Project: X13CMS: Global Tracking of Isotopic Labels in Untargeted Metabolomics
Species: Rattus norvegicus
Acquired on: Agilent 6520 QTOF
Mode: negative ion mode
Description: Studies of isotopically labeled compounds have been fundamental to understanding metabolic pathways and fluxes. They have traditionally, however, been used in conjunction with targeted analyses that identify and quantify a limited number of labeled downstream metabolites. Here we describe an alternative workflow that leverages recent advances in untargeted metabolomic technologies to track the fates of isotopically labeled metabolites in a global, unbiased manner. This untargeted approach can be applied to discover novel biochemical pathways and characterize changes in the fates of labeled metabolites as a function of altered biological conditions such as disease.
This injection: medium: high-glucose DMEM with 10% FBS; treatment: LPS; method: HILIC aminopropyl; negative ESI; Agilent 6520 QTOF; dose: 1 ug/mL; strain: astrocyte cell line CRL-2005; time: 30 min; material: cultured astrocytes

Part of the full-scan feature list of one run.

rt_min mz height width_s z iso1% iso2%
24.11 196.945 1.2e4 42 - - -
24.11 432.857 3.7e3 36 - - -
24.11 320.899 3.3e3 43 - - -
24.12 416.880 3.5e3 34 - - -
24.12 336.875 3.2e3 21 - - -
24.12 397.130 3.1e3 34 - - -
24.12 354.076 3.1e3 15 - - -
24.12 386.022 2.9e3 18 - - -
24.12 404.862 2.7e3 32 - - -
24.12 282.906 2.7e3 34 - - -
24.14 302.062 1.4e4 18 1 14 -
24.14 364.869 6.4e3 34 - - -
24.14 332.919 5.2e3 36 1 16 -
24.14 381.155 2.9e3 38 - - -
24.14 88.040 2.7e3 31 - - -
24.15 370.050 5.0e3 18 - - -
24.15 516.821 3.2e3 36 - - -
24.17 180.972 1.1e4 44 - - -
24.17 91.004 4.8e3 34 - - -
24.17 129.962 3.1e3 38 - - -
24.17 220.112 2.6e3 19 - - -
24.18 368.103 5.1e3 28 - - -
24.18 352.130 4.6e3 27 1 25 -
24.18 236.937 3.0e3 45 - - -
24.22 103.039 1.4e4 19 - - -
24.22 191.101 4.6e3 40 - - -
24.25 284.142 1.5e4 44 - - -
24.26 369.124 3.5e3 19 - - -
24.26 278.121 3.4e3 45 - - -
24.26 447.905 2.8e3 13 - - -
24.28 116.070 4.9e3 122 - - -
24.28 431.930 3.5e3 12 - - -
24.28 301.966 2.6e3 11 - - -
24.28 379.921 2.5e3 10 - - -
24.29 363.943 5.3e3 15 - - -
24.31 264.007 6.5e3 15 - - -
24.31 347.968 5.0e3 13 - - -
24.31 331.992 2.6e3 10 - - -
24.32 295.958 3.2e3 12 - - -
24.34 279.982 6.1e3 14 - - -
24.34 233.977 4.2e3 22 - - -
24.34 446.979 3.8e3 19 - - -
24.36 144.973 4.1e3 24 - - -
24.36 431.003 3.8e3 18 - - -
24.36 292.963 3.2e3 15 - - -
24.36 514.967 2.6e3 10 - - -
24.37 377.958 3.6e3 8 - - -
24.37 218.003 3.3e3 22 - - -
24.37 308.942 2.9e3 13 - - -
24.39 361.983 3.0e3 19 - - -
24.42 224.979 4.7e3 10 - - -
24.42 378.994 3.9e3 26 - - -
24.42 322.956 3.2e3 26 - - -
24.43 278.023 5.2e3 37 - - -
24.45 185.993 1.4e4 41 - - -
24.47 201.966 8.5e3 39 - - -
24.47 363.017 5.8e3 27 - - -
24.47 293.998 4.9e3 33 - - -
24.47 324.125 3.4e3 42 - - -
24.47 473.978 2.7e3 43 - - -
24.48 256.021 5.2e3 38 - - -
24.48 391.977 4.3e3 38 - - -
24.48 321.055 2.8e3 21 - - -
24.50 376.000 4.3e3 38 - - -
24.50 514.040 2.7e3 28 - - -
24.51 347.043 5.0e3 30 - - -
24.51 203.964 3.3e3 38 - - -
24.53 305.082 3.8e3 39 - - -
24.53 530.015 3.0e3 27 - - -
24.54 314.117 6.9e3 37 - - -
24.54 302.143 4.2e3 31 - - -
24.54 307.146 3.5e3 78 - - -
24.56 187.990 5.1e3 40 - - -
24.56 597.076 4.9e3 22 - - -
24.56 337.009 3.1e3 14 - - -
24.56 301.040 2.5e3 29 - - -
24.57 224.021 5.5e3 43 - - -
24.57 339.121 3.2e3 35 - - -
24.57 519.983 2.5e3 25 - - -
24.59 377.033 7.9e3 26 1 20 -
24.59 228.005 6.8e3 38 - - -
24.59 445.018 4.1e3 32 - - -
24.59 352.985 4.0e3 20 - - -
24.59 544.027 3.9e3 22 - - -
24.59 447.051 3.3e3 27 - - -
24.61 462.027 8.9e3 23 - - -
24.61 393.005 4.6e3 27 - - -
24.61 460.997 4.2e3 26 - - -
24.61 528.054 3.8e3 22 - - -
24.61 379.001 3.0e3 11 - - -
24.61 464.191 2.5e3 34 - - -
24.62 430.080 8.5e3 23 1 22 -
24.62 613.049 5.5e3 22 - - -
24.62 459.035 5.3e3 28 - - -
24.62 352.979 3.2e3 7 - - -
24.62 503.987 2.8e3 14 - - -
24.62 542.996 2.8e3 31 - - -
24.64 240.047 1.1e4 42 - - -
24.64 475.008 5.6e3 29 - - -
24.64 281.064 2.8e3 28 - - -
24.65 150.016 7.5e3 44 - - -
24.65 165.990 5.1e3 41 - - -
24.65 421.963 2.7e3 36 - - -
24.67 144.065 5.8e3 37 - - -
24.67 317.013 4.6e3 33 - - -
24.68 340.104 1.2e4 32 1 22 12
24.68 308.094 4.8e3 39 - - -
24.68 323.987 4.5e3 36 - - -
24.68 354.120 4.4e3 30 - - -
24.70 361.059 6.4e3 29 - - -
24.70 336.976 4.4e3 7 - - -
24.72 557.010 3.9e3 24 - - -
24.76 292.039 1.0e4 38 - - -
24.76 247.992 4.8e3 38 - - -
24.78 405.989 6.7e3 38 - - -
24.79 308.013 1.1e4 38 - - -
24.81 390.015 7.2e3 38 - - -
24.81 487.994 4.5e3 40 - - -
24.81 345.972 2.6e3 28 - - -
24.84 316.113 3.2e3 46 - - -
24.86 683.263 3.1e3 87 1 37 -
24.87 232.019 3.5e3 39 - - -
24.90 374.042 3.2e3 38 - - -
24.90 472.018 3.1e3 41 - - -
24.90 329.995 2.8e3 38 - - -
24.93 503.967 3.1e3 16 - - -
24.93 256.085 2.6e3 33 - - -
24.95 301.093 2.6e3 17 - - -
25.04 224.979 4.4e3 66 - - -
25.04 118.968 2.9e3 52 - - -
25.06 352.945 3.3e3 14 - - -
25.11 116.972 9.3e3 55 - - -
25.11 132.946 3.3e3 69 - - -
25.12 157.993 8.7e3 131 - - -
25.12 278.982 4.1e3 8 - - -
25.12 211.051 3.1e3 6 - - -
25.14 388.981 3.0e3 46 - - -
25.15 322.961 3.6e3 39 - - -
25.17 322.967 3.4e3 26 - - -
25.18 387.023 3.2e3 135 - - -
25.20 209.002 5.8e3 81 - - -
25.20 434.945 4.9e3 43 - - -
25.20 352.941 3.9e3 24 - - -
25.20 376.960 3.8e3 45 - - -
25.20 404.961 3.3e3 38 - - -
25.22 294.960 3.6e3 70 - - -
25.22 360.983 3.2e3 33 - - -
25.22 145.061 2.9e3 38 - - -
25.22 338.961 2.7e3 8 - - -
25.23 305.021 1.0e4 170 - - -
25.25 254.965 5.8e3 65 - - -
25.25 306.979 5.2e3 46 - - -
25.25 196.982 5.2e3 259 - - -
25.26 418.970 7.5e3 50 - - -
25.26 255.103 4.0e3 95 - - -
25.28 336.968 1.1e4 62 - - -
25.28 516.947 3.0e3 42 - - -
25.30 291.004 4.3e3 52 - - -
25.30 122.071 2.7e3 42 - - -
25.30 270.096 2.6e3 40 - - -
25.30 236.065 2.6e3 49 - - -
25.31 257.070 4.5e3 7 - - -
25.31 500.973 3.2e3 52 - - -
25.33 402.997 6.5e3 68 1 16 -
25.33 171.026 5.9e3 64 - - -
25.34 75.009 3.1e3 32 - - -
25.36 278.983 4.3e3 182 - - -
25.39 224.022 3.0e3 53 - - -
25.43 146.045 5.4e3 32 - - -
25.43 166.061 5.3e3 42 - - -
25.45 192.068 3.7e3 151 - - -
25.45 201.030 3.5e3 37 - - -
25.48 103.039 3.4e3 38 - - -
25.48 211.062 2.8e3 139 - - -
25.50 271.083 8.0e3 194 - - -
25.56 167.067 2.7e3 21 - - -
25.61 301.094 3.0e3 28 - - -
25.64 283.066 3.4e3 8 - - -
25.65 296.120 3.1e3 46 - - -
25.67 257.098 7.1e3 9 - - -
25.70 407.078 7.5e3 68 - - -
25.70 423.052 5.1e3 62 - - -
25.70 273.084 2.8e3 14 - - -
25.72 489.079 3.5e3 71 - - -
25.73 203.055 4.5e3 47 - - -
25.73 505.053 4.1e3 62 - - -
25.75 295.093 2.7e3 13 - - -
25.76 257.100 8.0e3 34 - - -
25.76 411.159 4.4e3 55 - - -
25.78 229.064 7.9e3 47 - - -
25.78 276.084 5.6e3 39 - - -
25.80 391.104 4.2e3 83 - - -
25.80 341.049 3.2e3 57 - - -
25.80 481.267 3.1e3 44 - - -
25.83 329.156 1.1e4 46 - - -
25.83 228.102 7.3e3 75 - - -
25.84 395.185 4.9e3 49 - - -
25.84 283.062 3.9e3 67 - - -
25.86 325.075 9.9e3 62 - - -
25.86 241.084 7.7e3 75 - - -
